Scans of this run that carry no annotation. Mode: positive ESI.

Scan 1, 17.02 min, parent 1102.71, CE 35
339.28 81; 340.17 34; 485.28 113; 486.38 151; 487.34 66; 504.25 24; 505.45 33; 535.81 32; 537.33 26; 598.24 34; 599.32 26; 607.17 51; 608.23 93; 647.27 148; 648.33 294; 665.18 502; 666.22 999; 746.33 28; 834.19 27; 834.94 25; 892.32 97; 893.25 63; 970.86 25; 971.48 95; 989.59 34; 1043.82 47; 1044.45 220; 1084.50 377

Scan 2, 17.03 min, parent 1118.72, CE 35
326.64 999; 907.79 522; 1089.57 529

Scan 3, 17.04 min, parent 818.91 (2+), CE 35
472.24 71; 665.99 164; 671.50 51; 680.09 483; 680.95 57; 687.78 67; 688.41 52; 722.41 83; 727.69 54; 736.58 706; 737.36 78; 744.31 85; 744.94 74; 777.95 523; 786.58 999; 787.41 163; 801.12 178; 802.01 86; 808.35 63; 809.67 56; 994.46 97; 1065.50 169; 1066.57 82; 1164.49 386; 1165.56 227; 1221.41 114; 1222.57 97; 1358.63 84

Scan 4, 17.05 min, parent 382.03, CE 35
313.94 999

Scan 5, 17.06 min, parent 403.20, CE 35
132.30 325; 145.22 138; 176.30 109; 177.37 128; 189.29 128; 218.89 145; 234.01 226; 239.25 80; 241.17 986; 244.00 293; 254.26 299; 296.24 468; 301.02 306; 305.20 116; 328.25 235; 333.08 958; 343.49 153; 347.85 305; 357.27 851; 358.97 241; 361.11 87; 361.83 360; 365.19 174; 375.07 748; 383.32 158; 385.17 999; 388.27 280; 403.19 537

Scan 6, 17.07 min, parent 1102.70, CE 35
339.17 77; 340.23 43; 392.27 39; 485.30 128; 486.27 238; 487.29 69; 504.35 100; 515.14 58; 599.36 38; 607.26 107; 608.40 87; 633.46 65; 647.26 184; 648.26 367; 665.25 999; 666.27 993; 745.40 51; 860.32 59; 876.15 53; 892.31 137; 893.35 99; 971.56 116; 989.10 36; 989.70 54; 1044.53 275; 1074.57 60; 1083.97 51; 1084.59 512

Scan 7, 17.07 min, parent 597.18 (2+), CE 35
339.11 25; 405.22 21; 423.29 22; 429.24 34; 435.21 22; 441.14 60; 447.26 50; 459.07 888; 477.02 142; 483.07 126; 507.18 31; 512.96 51; 525.10 542; 542.52 25; 543.17 201; 561.08 999; 578.92 255

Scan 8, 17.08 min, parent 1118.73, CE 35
485.57 999; 795.25 289; 1020.05 727; 1092.00 328

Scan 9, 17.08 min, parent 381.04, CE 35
311.97 303; 312.94 999

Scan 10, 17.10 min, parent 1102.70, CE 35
339.31 61; 340.22 29; 391.25 28; 485.20 103; 486.28 134; 487.18 43; 504.34 40; 505.30 24; 535.48 22; 536.43 28; 598.55 42; 607.35 60; 608.35 67; 632.73 26; 647.25 132; 648.22 285; 665.25 546; 666.27 999; 746.28 41; 834.43 38; 875.55 33; 892.12 57; 893.51 28; 971.44 64; 989.41 63; 1044.41 238; 1083.91 60; 1084.52 311

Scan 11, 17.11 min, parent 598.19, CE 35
268.48 30; 340.05 48; 382.23 96; 384.48 32; 423.34 21; 429.85 30; 436.36 35; 438.25 49; 442.03 155; 448.18 25; 458.98 217; 460.01 999; 466.39 21; 477.95 99; 484.21 162; 495.14 58; 514.17 58; 525.95 557; 527.41 29; 534.33 53; 537.97 56; 544.13 289; 548.96 69; 562.03 896; 579.92 330

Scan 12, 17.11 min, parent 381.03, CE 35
312.13 410; 313.03 999

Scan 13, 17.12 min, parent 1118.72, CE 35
488.19 999; 609.19 438

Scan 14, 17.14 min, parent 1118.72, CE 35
936.26 999

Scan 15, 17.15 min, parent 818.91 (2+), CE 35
472.25 70; 665.96 147; 679.78 289; 680.49 216; 722.59 109; 727.86 63; 736.46 545; 737.40 68; 744.51 97; 777.84 286; 778.60 216; 786.62 999; 787.53 121; 795.99 48; 800.75 59; 801.52 94; 808.45 41; 809.59 65; 994.45 67; 995.44 47; 1065.50 124; 1066.42 57; 1164.50 355; 1165.56 186; 1221.52 115; 1222.51 74; 1358.63 65; 1359.58 41

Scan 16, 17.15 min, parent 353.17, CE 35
136.10 101; 307.89 46; 309.20 46; 330.60 24; 335.61 40; 339.26 36; 344.23 999

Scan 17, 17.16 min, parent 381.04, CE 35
311.98 314; 312.96 999

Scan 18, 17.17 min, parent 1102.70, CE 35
339.26 46; 485.40 236; 486.41 139; 487.30 53; 504.38 34; 514.21 30; 536.34 38; 598.27 37; 607.25 129; 608.32 141; 632.47 34; 638.41 52; 647.33 230; 648.29 238; 665.28 677; 666.32 999; 745.24 32; 746.21 86; 834.24 34; 860.42 68; 875.24 33; 892.41 120; 893.37 113; 971.52 28; 989.55 46; 1044.44 324; 1083.97 28; 1084.59 487

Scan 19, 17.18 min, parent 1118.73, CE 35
634.44 999; 690.46 833; 826.15 902; 863.38 612; 1012.68 417

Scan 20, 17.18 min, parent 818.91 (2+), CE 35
472.33 115; 571.26 76; 665.91 243; 679.67 349; 680.42 528; 722.79 238; 736.53 999; 737.45 104; 744.58 210; 763.92 80; 777.95 539; 778.68 297; 786.36 858; 787.10 773; 801.02 181; 801.81 82; 808.39 109; 809.51 111; 994.37 114; 995.50 104; 1065.46 191; 1066.44 154; 1164.54 546; 1165.52 309; 1166.49 104; 1221.45 164; 1358.48 83; 1359.52 73

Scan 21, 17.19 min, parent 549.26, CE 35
224.71 166; 240.80 195; 292.25 185; 360.93 207; 365.45 163; 386.91 368; 391.83 263; 400.20 210; 405.46 338; 418.98 223; 421.68 162; 422.77 399; 452.99 433; 463.62 264; 466.90 301; 469.01 221; 470.12 229; 484.98 395; 521.41 417; 522.28 687; 523.07 262; 527.86 155; 531.20 353; 531.83 437; 533.60 324; 536.83 999; 538.16 226; 540.73 421

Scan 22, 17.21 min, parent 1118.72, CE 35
635.31 325; 642.49 426; 666.22 76; 918.40 396; 924.36 962; 1100.59 999

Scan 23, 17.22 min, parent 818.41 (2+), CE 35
472.32 104; 571.24 39; 642.36 48; 666.07 204; 680.01 443; 688.01 65; 722.34 70; 722.95 70; 727.66 63; 736.32 471; 736.95 180; 744.23 99; 744.96 44; 777.82 321; 778.48 144; 786.57 999; 800.65 72; 801.55 79; 808.44 44; 994.47 90; 1065.38 136; 1066.37 66; 1136.60 72; 1164.54 374; 1165.55 177; 1221.41 141; 1222.52 57; 1358.58 60

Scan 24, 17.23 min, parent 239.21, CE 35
86.09 105; 89.25 61; 94.27 80; 99.06 66; 119.31 122; 121.02 53; 133.05 545; 141.09 72; 143.14 75; 164.25 91; 166.13 132; 168.18 44; 175.11 116; 176.94 164; 178.91 74; 193.05 83; 194.00 168; 197.27 474; 197.89 73; 202.96 294; 203.63 187; 209.15 97; 211.23 105; 218.50 107; 221.15 328; 223.02 88; 224.31 130; 230.15 999

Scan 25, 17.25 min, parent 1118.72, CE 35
677.89 999; 876.38 333

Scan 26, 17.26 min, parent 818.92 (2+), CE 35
472.26 108; 665.98 185; 666.71 108; 679.77 412; 680.52 405; 687.83 125; 722.40 141; 723.07 162; 736.28 642; 737.04 450; 744.23 128; 745.06 142; 777.76 431; 778.57 450; 786.41 952; 787.05 999; 800.74 142; 801.41 203; 809.50 139; 994.44 176; 995.40 101; 1065.66 188; 1164.51 546; 1165.55 330; 1166.59 123; 1221.50 242; 1222.57 111; 1358.66 97

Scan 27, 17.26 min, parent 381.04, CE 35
311.95 322; 312.96 999

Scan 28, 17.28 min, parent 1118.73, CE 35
430.15 999; 433.42 450

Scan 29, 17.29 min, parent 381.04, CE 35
311.95 322; 312.97 999

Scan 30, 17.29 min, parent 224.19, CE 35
152.38 33; 158.95 45; 161.11 75; 164.01 22; 168.02 35; 177.03 29; 178.11 54; 182.34 102; 183.05 362; 183.66 23; 189.10 21; 193.12 44; 196.01 84; 196.94 99; 200.91 204; 202.12 50; 205.93 62; 207.05 999; 215.15 64

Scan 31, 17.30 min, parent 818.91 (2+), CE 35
472.36 82; 642.43 68; 665.96 186; 679.78 371; 680.45 330; 688.02 119; 722.63 157; 736.53 999; 744.47 173; 764.02 55; 777.90 473; 778.54 239; 786.38 667; 787.05 687; 801.16 225; 801.97 92; 808.42 66; 994.44 94; 1065.45 161; 1066.60 125; 1136.56 59; 1164.50 466; 1165.53 278; 1166.52 72; 1221.49 129; 1222.50 86; 1358.52 133; 1359.72 56

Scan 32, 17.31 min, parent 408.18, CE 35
162.08 145; 262.05 469; 279.18 999; 333.24 122; 390.09 32

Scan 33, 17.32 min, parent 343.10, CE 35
113.13 22; 163.05 407; 181.07 291; 232.25 55; 236.96 47; 243.32 41; 249.82 22; 255.82 23; 258.94 25; 274.02 25; 275.16 216; 279.09 33; 280.06 25; 282.05 26; 297.11 55; 298.19 88; 301.67 74; 311.14 29; 314.31 22; 315.09 63; 324.43 289; 325.04 999; 333.90 58

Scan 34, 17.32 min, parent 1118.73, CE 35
500.22 810; 986.66 999

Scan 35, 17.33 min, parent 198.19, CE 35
67.22 134; 69.13 537; 71.07 196; 72.15 198; 79.16 247; 81.10 579; 82.04 82; 83.11 999; 84.82 101; 86.09 247; 93.15 465; 95.15 540; 97.16 947; 100.09 422; 106.67 111; 107.28 528; 109.13 96; 111.07 389; 114.18 360; 121.08 500; 122.99 125; 125.19 247; 128.17 245; 135.07 84; 142.19 81; 156.28 114; 163.24 159; 180.29 176

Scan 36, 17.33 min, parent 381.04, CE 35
312.00 292; 313.02 999

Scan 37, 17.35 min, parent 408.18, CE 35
162.15 124; 261.30 57; 262.07 431; 279.20 999; 333.13 135; 390.19 35

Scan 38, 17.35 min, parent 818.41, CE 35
308.25 34; 415.31 45; 455.31 37; 472.28 113; 473.19 28; 509.19 25; 571.30 47; 642.23 32; 665.94 194; 679.96 589; 687.87 45; 722.25 132; 722.99 53; 727.68 50; 736.28 590; 736.91 332; 744.23 116; 745.00 61; 747.34 26; 769.10 30; 777.79 408; 778.41 208; 786.58 999; 795.56 80; 800.17 37; 801.26 174; 808.35 37; 809.51 34

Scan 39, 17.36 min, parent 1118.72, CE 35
339.34 350; 618.93 999

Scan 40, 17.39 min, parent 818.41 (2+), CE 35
472.22 86; 571.32 65; 642.40 48; 665.73 121; 666.46 58; 679.79 330; 680.42 161; 687.98 72; 722.25 78; 736.26 435; 736.95 270; 744.62 161; 777.78 421; 778.45 133; 786.56 999; 795.82 55; 800.64 109; 801.29 79; 808.40 52; 994.45 103; 1065.45 184; 1066.44 74; 1164.50 381; 1165.58 145; 1221.38 170; 1222.56 60; 1358.54 82; 1359.66 46

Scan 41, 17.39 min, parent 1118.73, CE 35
818.68 999

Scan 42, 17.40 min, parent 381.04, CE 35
312.12 425; 313.02 999

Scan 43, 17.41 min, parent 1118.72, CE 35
361.14 342; 666.39 449; 737.65 533; 870.15 999; 1042.60 188

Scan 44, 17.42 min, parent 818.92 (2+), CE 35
472.37 90; 571.35 70; 666.14 217; 680.00 470; 680.72 165; 687.80 74; 688.61 46; 722.61 129; 736.52 767; 737.48 88; 744.54 179; 777.80 310; 778.64 254; 786.62 999; 787.56 247; 800.80 101; 801.54 134; 808.44 54; 994.42 131; 1065.46 149; 1066.53 70; 1164.46 446; 1165.52 193; 1166.47 71; 1221.55 107; 1222.59 86; 1358.49 93; 1359.67 48

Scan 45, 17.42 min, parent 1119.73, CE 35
935.27 999; 1006.12 765; 1101.61 373

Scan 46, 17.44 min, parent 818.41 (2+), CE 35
308.14 47; 472.32 73; 571.42 57; 642.29 62; 665.87 114; 666.49 43; 679.80 367; 680.44 211; 687.72 61; 722.37 104; 723.09 43; 727.69 62; 736.29 510; 736.93 247; 744.17 112; 745.00 79; 777.73 390; 778.38 232; 786.62 999; 801.10 199; 994.35 110; 1065.42 193; 1066.42 87; 1164.54 414; 1165.63 142; 1221.44 188; 1222.53 76; 1358.54 73

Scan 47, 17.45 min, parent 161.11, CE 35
144.11 999

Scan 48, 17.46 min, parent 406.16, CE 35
259.19 999; 388.23 36

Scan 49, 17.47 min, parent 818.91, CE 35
278.06 40; 308.25 58; 437.27 45; 455.32 57; 472.21 57; 566.37 43; 571.31 84; 642.53 73; 666.08 199; 679.84 442; 680.54 499; 687.96 108; 722.37 168; 723.05 142; 727.74 110; 736.19 731; 736.97 610; 744.73 262; 764.12 34; 777.97 820; 779.00 85; 786.30 788; 787.02 999; 796.11 67; 800.73 108; 801.54 233; 808.46 83; 809.53 71

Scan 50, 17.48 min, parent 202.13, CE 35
75.95 126; 77.08 69; 81.23 87; 85.14 82; 88.15 139; 98.17 78; 113.16 62; 130.17 948; 131.30 252; 132.14 256; 134.31 62; 138.21 73; 142.23 86; 145.27 156; 146.01 62; 156.18 380; 158.21 86; 159.18 639; 160.17 169; 161.05 232; 166.13 136; 167.21 811; 168.16 63; 171.82 100; 174.11 999; 175.14 374; 183.97 163; 185.01 134

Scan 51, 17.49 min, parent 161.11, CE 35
144.15 999

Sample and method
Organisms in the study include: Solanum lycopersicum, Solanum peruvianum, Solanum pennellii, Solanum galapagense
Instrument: LTQ-FT (Thermo Fisher Scientific)
Sample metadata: tissue: fruit; cultivar: Furikoma; organism: Solanum lycopersicum
Study: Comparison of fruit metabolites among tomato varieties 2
